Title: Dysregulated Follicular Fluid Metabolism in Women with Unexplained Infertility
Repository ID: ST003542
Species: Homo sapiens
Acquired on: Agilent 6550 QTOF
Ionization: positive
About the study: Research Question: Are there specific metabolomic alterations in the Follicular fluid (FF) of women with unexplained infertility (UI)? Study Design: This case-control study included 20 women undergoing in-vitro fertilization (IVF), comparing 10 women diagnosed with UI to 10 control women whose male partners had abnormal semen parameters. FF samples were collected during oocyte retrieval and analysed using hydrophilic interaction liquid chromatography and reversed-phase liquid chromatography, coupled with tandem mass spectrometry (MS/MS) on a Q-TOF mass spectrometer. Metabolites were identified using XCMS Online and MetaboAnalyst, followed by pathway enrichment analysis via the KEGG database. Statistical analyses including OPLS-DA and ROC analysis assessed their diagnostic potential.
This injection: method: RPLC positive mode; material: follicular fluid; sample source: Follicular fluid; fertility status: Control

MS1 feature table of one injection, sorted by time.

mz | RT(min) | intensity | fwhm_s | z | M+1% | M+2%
671.9012 | 8.52 | 4.7e3 | 14 | - | - | -
463.2941 | 8.52 | 3.9e3 | 13 | - | - | -
291.6430 | 8.52 | 3.2e3 | 16 | - | - | -
553.3300 | 8.57 | 3.8e4 | 11 | - | - | -
566.3139 | 8.57 | 2.1e4 | 30 | - | - | -
526.3189 | 8.57 | 1.5e4 | 33 | - | - | -
555.8088 | 8.57 | 1.1e4 | 11 | - | - | -
683.8791 | 8.57 | 6.7e3 | 19 | - | - | -
567.8397 | 8.57 | 6.3e3 | 14 | - | - | -
536.3050 | 8.57 | 6.0e3 | 25 | - | - | -
997.6117 | 8.57 | 4.9e3 | 19 | - | - | -
408.3044 | 8.57 | 4.7e3 | 22 | - | - | -
558.2919 | 8.57 | 4.6e3 | 16 | - | - | -
765.4496 | 8.57 | 4.2e3 | 22 | - | - | -
811.4707 | 8.57 | 3.9e3 | 14 | - | - | -
566.3768 | 8.57 | 3.3e3 | 14 | - | - | -
486.3697 | 8.57 | 3.0e3 | 14 | - | - | -
679.4093 | 8.61 | 2.8e4 | 16 | 2 | 57 | -
597.3333 | 8.61 | 1.5e4 | 24 | - | - | -
989.6420 | 8.61 | 1.4e4 | 28 | 1 | 53 | -
674.3519 | 8.61 | 1.4e4 | 14 | - | - | -
450.2565 | 8.61 | 1.1e4 | 11 | 3 | 66 | -
671.4114 | 8.61 | 9.4e3 | 29 | - | - | -
511.3206 | 8.61 | 9.4e3 | 11 | - | - | -
444.5789 | 8.61 | 8.6e3 | 14 | 3 | 63 | -
526.3865 | 8.61 | 7.8e3 | 25 | - | - | -
437.5864 | 8.61 | 7.7e3 | 14 | - | - | -
760.4933 | 8.61 | 6.3e3 | 25 | 1 | 50 | -
681.8848 | 8.61 | 4.6e3 | 14 | - | - | -
615.3640 | 8.61 | 3.8e3 | 19 | - | - | -
786.9692 | 8.61 | 3.4e3 | 20 | - | - | -
809.4752 | 8.61 | 3.0e3 | 17 | - | - | -
798.9691 | 8.61 | 2.9e3 | 11 | - | - | -
454.2830 | 8.66 | 2.8e4 | 17 | 3 | 48 | -
442.9269 | 8.66 | 2.1e4 | 14 | - | - | -
448.6029 | 8.66 | 2.0e4 | 14 | 3 | 65 | -
455.9301 | 8.66 | 1.3e4 | 14 | 3 | 68 | -
682.8666 | 8.66 | 1.1e4 | 14 | 2 | 68 | -
508.3310 | 8.66 | 1.1e4 | 37 | - | - | -
360.3053 | 8.66 | 7.1e3 | 31 | - | - | -
714.9135 | 8.66 | 6.7e3 | 23 | - | - | -
804.5193 | 8.66 | 5.1e3 | 23 | - | - | -
610.4062 | 8.66 | 5.0e3 | 28 | - | - | -
124.9980 | 8.66 | 4.6e3 | 40 | - | - | -
507.3207 | 8.66 | 4.4e3 | 25 | - | - | -
455.2877 | 8.66 | 4.2e3 | 17 | - | - | -
833.4791 | 8.66 | 3.5e3 | 17 | - | - | -
525.3275 | 8.66 | 3.4e3 | 11 | - | - | -
530.3970 | 8.66 | 3.2e3 | 17 | - | - | -
641.3577 | 8.71 | 1.8e4 | 28 | - | - | -
654.4321 | 8.71 | 1.6e4 | 31 | - | - | -
575.3502 | 8.71 | 1.4e4 | 14 | - | - | -
570.4125 | 8.71 | 1.3e4 | 31 | 1 | 32 | -
527.3098 | 8.71 | 1.0e4 | 29 | 2 | 45 | -
566.8307 | 8.71 | 8.2e3 | 14 | - | - | -
977.6443 | 8.71 | 6.9e3 | 20 | 1 | 48 | -
660.4776 | 8.71 | 5.8e3 | 34 | - | - | -
728.4174 | 8.71 | 3.0e3 | 11 | - | - | -
647.4277 | 8.75 | 3.2e4 | 29 | - | - | -
330.3319 | 8.75 | 2.2e4 | 29 | 1 | 24 | -
701.4218 | 8.75 | 2.1e4 | 18 | 2 | 59 | -
457.6026 | 8.75 | 2.0e4 | 15 | 3 | 69 | -
468.9535 | 8.75 | 1.9e4 | 18 | 3 | 70 | -
463.2795 | 8.75 | 1.7e4 | 18 | 3 | 85 | -
304.2950 | 8.75 | 1.3e4 | 32 | 1 | 23 | -
451.9271 | 8.75 | 1.3e4 | 15 | 3 | 70 | -
470.6049 | 8.75 | 1.1e4 | 18 | 3 | 69 | -
464.9299 | 8.75 | 9.3e3 | 14 | - | - | -
704.8804 | 8.75 | 8.1e3 | 15 | 2 | 80 | -
659.3882 | 8.75 | 6.4e3 | 31 | - | - | -
855.4933 | 8.75 | 4.6e3 | 15 | 2 | 80 | -
736.9271 | 8.75 | 4.6e3 | 20 | - | - | -
551.3433 | 8.75 | 4.4e3 | 23 | - | - | -
637.4054 | 8.75 | 3.0e3 | 20 | - | - | -
715.9265 | 8.75 | 3.0e3 | 15 | - | - | -
848.5448 | 8.75 | 3.0e3 | 18 | - | - | -
590.4180 | 8.80 | 2.3e4 | 40 | 1 | 32 | -
614.4398 | 8.80 | 1.9e4 | 27 | 1 | 34 | -
685.3836 | 8.80 | 1.8e4 | 26 | - | - | -
431.3405 | 8.80 | 6.0e3 | 32 | - | - | -
574.4220 | 8.80 | 3.9e3 | 23 | - | - | -
727.9053 | 8.80 | 3.5e3 | 12 | - | - | -
296.6640 | 8.80 | 2.8e3 | 21 | - | - | -
710.3932 | 8.85 | 2.6e4 | 15 | 2 | 92 | -
691.4529 | 8.85 | 2.2e4 | 30 | - | - | -
483.6289 | 8.85 | 2.0e4 | 15 | 3 | 66 | -
477.9534 | 8.85 | 1.8e4 | 15 | - | - | -
466.6020 | 8.85 | 1.4e4 | 15 | 3 | 62 | -
424.3370 | 8.85 | 1.2e4 | 33 | 1 | 31 | -
485.2802 | 8.85 | 9.6e3 | 18 | 3 | 69 | -
703.4145 | 8.85 | 8.9e3 | 33 | 1 | 49 | -
479.6056 | 8.85 | 8.2e3 | 15 | 3 | 64 | -
556.4333 | 8.85 | 6.5e3 | 54 | - | - | -
726.8924 | 8.85 | 6.4e3 | 15 | - | - | -
473.9301 | 8.85 | 5.1e3 | 12 | - | - | -
877.5058 | 8.85 | 4.9e3 | 18 | 2 | 84 | -
595.3740 | 8.85 | 4.1e3 | 27 | - | - | -
750.4353 | 8.85 | 2.4e3 | 12 | - | - | -
698.4592 | 8.90 | 3.5e4 | 27 | 1 | 64 | -
472.2781 | 8.90 | 2.0e4 | 15 | 3 | 68 | -
729.4095 | 8.90 | 1.9e4 | 27 | - | - | -
723.4335 | 8.90 | 1.8e4 | 18 | 2 | 60 | -
618.4476 | 8.90 | 4.3e3 | 24 | - | - | -
758.9403 | 8.90 | 4.0e3 | 18 | - | - | -
681.4313 | 8.90 | 3.9e3 | 27 | - | - | -
256.2595 | 8.90 | 2.9e3 | 20 | - | - | -
573.3865 | 8.90 | 2.6e3 | 12 | - | - | -
641.4359 | 8.90 | 2.1e3 | 15 | - | - | -
634.4436 | 8.96 | 2.7e4 | 38 | 1 | 39 | 8
658.4653 | 8.96 | 2.6e4 | 27 | 1 | 37 | -
732.4059 | 8.96 | 2.2e4 | 21 | 2 | 92 | -
735.4782 | 8.96 | 1.5e4 | 30 | - | - | -
498.9735 | 8.96 | 8.1e3 | 15 | - | - | -
663.4199 | 8.96 | 5.7e3 | 27 | - | - | -
725.4567 | 8.96 | 4.5e3 | 25 | - | - | -
386.3203 | 8.96 | 3.1e3 | 18 | - | - | -
486.9531 | 9.00 | 2.2e4 | 19 | 3 | 78 | -
492.6283 | 9.00 | 2.2e4 | 19 | 3 | 76 | -
481.2796 | 9.00 | 1.5e4 | 16 | 3 | 72 | -
745.4494 | 9.00 | 1.5e4 | 19 | 2 | 65 | -
773.4353 | 9.00 | 1.4e4 | 27 | - | - | -
499.9559 | 9.00 | 1.3e4 | 19 | 3 | 69 | -
747.4400 | 9.00 | 1.2e4 | 30 | 1 | 52 | 33
899.5192 | 9.00 | 6.8e3 | 21 | 2 | 85 | -
748.9064 | 9.00 | 6.7e3 | 12 | - | - | -
707.4449 | 9.00 | 6.6e3 | 27 | - | - | -
267.6433 | 9.00 | 6.5e3 | 47 | - | - | -
494.6152 | 9.00 | 6.4e3 | 15 | - | - | -
639.4002 | 9.00 | 5.7e3 | 33 | - | - | -
488.6057 | 9.00 | 5.4e3 | 13 | - | - | -
526.4225 | 9.00 | 4.9e3 | 38 | - | - | -
662.4725 | 9.00 | 4.5e3 | 25 | - | - | -
780.9533 | 9.00 | 4.0e3 | 16 | - | - | -
705.4277 | 9.00 | 3.1e3 | 13 | - | - | -
493.6336 | 9.00 | 2.8e3 | 13 | - | - | -
702.4909 | 9.06 | 3.6e4 | 27 | 1 | 37 | -
269.2221 | 9.06 | 6.1e3 | 33 | - | - | -
600.4585 | 9.06 | 5.9e3 | 47 | - | - | -
801.4869 | 9.10 | 3.3e4 | 30 | 1 | 44 | 19
507.3055 | 9.10 | 3.2e4 | 18 | 3 | 75 | -
512.9794 | 9.10 | 3.1e4 | 18 | 3 | 77 | -
501.6284 | 9.10 | 3.1e4 | 18 | 3 | 70 | -
678.4690 | 9.10 | 2.9e4 | 42 | 1 | 37 | -
400.3357 | 9.10 | 2.8e4 | 30 | - | - | -
824.5612 | 9.10 | 2.4e4 | 27 | 1 | 47 | -
767.4594 | 9.10 | 1.7e4 | 18 | 2 | 55 | -
495.9529 | 9.10 | 1.7e4 | 18 | - | - | -
754.4192 | 9.10 | 1.7e4 | 15 | 2 | 110 | -
791.4657 | 9.10 | 1.7e4 | 30 | 1 | 44 | 28
515.3067 | 9.10 | 1.5e4 | 39 | 2 | 46 | -
514.6308 | 9.10 | 1.4e4 | 18 | 3 | 68 | -
817.4612 | 9.10 | 1.2e4 | 24 | - | - | -
508.9554 | 9.10 | 1.0e4 | 18 | 3 | 85 | -
921.5316 | 9.10 | 9.4e3 | 21 | 2 | 96 | -
356.3466 | 9.10 | 9.2e3 | 30 | - | - | -
570.4470 | 9.10 | 6.9e3 | 27 | - | - | -
770.9223 | 9.10 | 6.4e3 | 15 | - | - | -
769.4840 | 9.10 | 5.6e3 | 24 | - | - | -
706.4973 | 9.10 | 4.3e3 | 24 | - | - | -
322.2800 | 9.10 | 4.2e3 | 15 | - | - | -
765.4375 | 9.16 | 3.6e4 | 15 | 2 | 90 | -
776.9423 | 9.16 | 1.9e4 | 18 | 2 | 69 | -
943.5444 | 9.16 | 1.6e4 | 21 | 2 | 93 | -
868.5862 | 9.16 | 1.5e4 | 29 | 1 | 49 | -
788.9767 | 9.16 | 9.1e3 | 18 | - | - | -
751.4699 | 9.16 | 8.2e3 | 27 | - | - | -
861.4867 | 9.16 | 7.2e3 | 18 | - | - | -
946.0224 | 9.16 | 5.4e3 | 12 | 2 | 98 | -
802.9650 | 9.16 | 5.1e3 | 12 | - | - | -
935.5429 | 9.16 | 4.5e3 | 12 | - | - | -
722.4950 | 9.20 | 2.9e4 | 36 | 1 | 40 | -
529.3090 | 9.20 | 2.0e4 | 15 | 3 | 66 | -
965.5567 | 9.20 | 2.0e4 | 18 | 2 | 100 | -
975.6635 | 9.20 | 2.0e4 | 27 | 1 | 52 | -
845.5122 | 9.20 | 2.0e4 | 29 | 1 | 55 | -
835.4909 | 9.20 | 1.9e4 | 30 | 1 | 44 | -
510.6280 | 9.20 | 1.7e4 | 15 | 3 | 89 | -
797.9826 | 9.20 | 1.6e4 | 18 | - | - | -
789.4763 | 9.20 | 1.6e4 | 18 | 2 | 66 | -
776.4307 | 9.20 | 1.5e4 | 12 | - | - | -
795.4961 | 9.20 | 8.0e3 | 24 | - | - | -
957.5540 | 9.20 | 7.6e3 | 18 | - | - | -
658.4971 | 9.20 | 6.0e3 | 14 | - | - | -
614.4728 | 9.20 | 5.8e3 | 21 | - | - | -
644.4844 | 9.20 | 5.1e3 | 33 | - | - | -
977.6790 | 9.25 | 3.1e4 | 27 | 1 | 51 | -
787.4485 | 9.25 | 2.9e4 | 18 | 2 | 84 | -
766.5207 | 9.25 | 2.8e4 | 30 | 1 | 40 | -
889.5377 | 9.25 | 1.1e4 | 26 | - | - | -
912.6115 | 9.25 | 8.9e3 | 23 | - | - | -
534.2887 | 9.25 | 8.2e3 | 48 | - | - | -
968.0354 | 9.25 | 7.3e3 | 15 | - | - | -
810.9908 | 9.25 | 7.2e3 | 12 | - | - | -
813.5088 | 9.25 | 5.2e3 | 18 | - | - | -
834.5675 | 9.30 | 3.5e4 | 27 | 1 | 45 | -
459.2430 | 9.30 | 2.7e4 | 39 | - | - | -
987.5700 | 9.30 | 2.2e4 | 20 | 2 | 102 | -
543.9812 | 9.30 | 2.0e4 | 17 | - | - | -
525.3038 | 9.30 | 2.0e4 | 12 | 3 | 80 | -
820.9679 | 9.30 | 1.9e4 | 20 | 2 | 84 | -
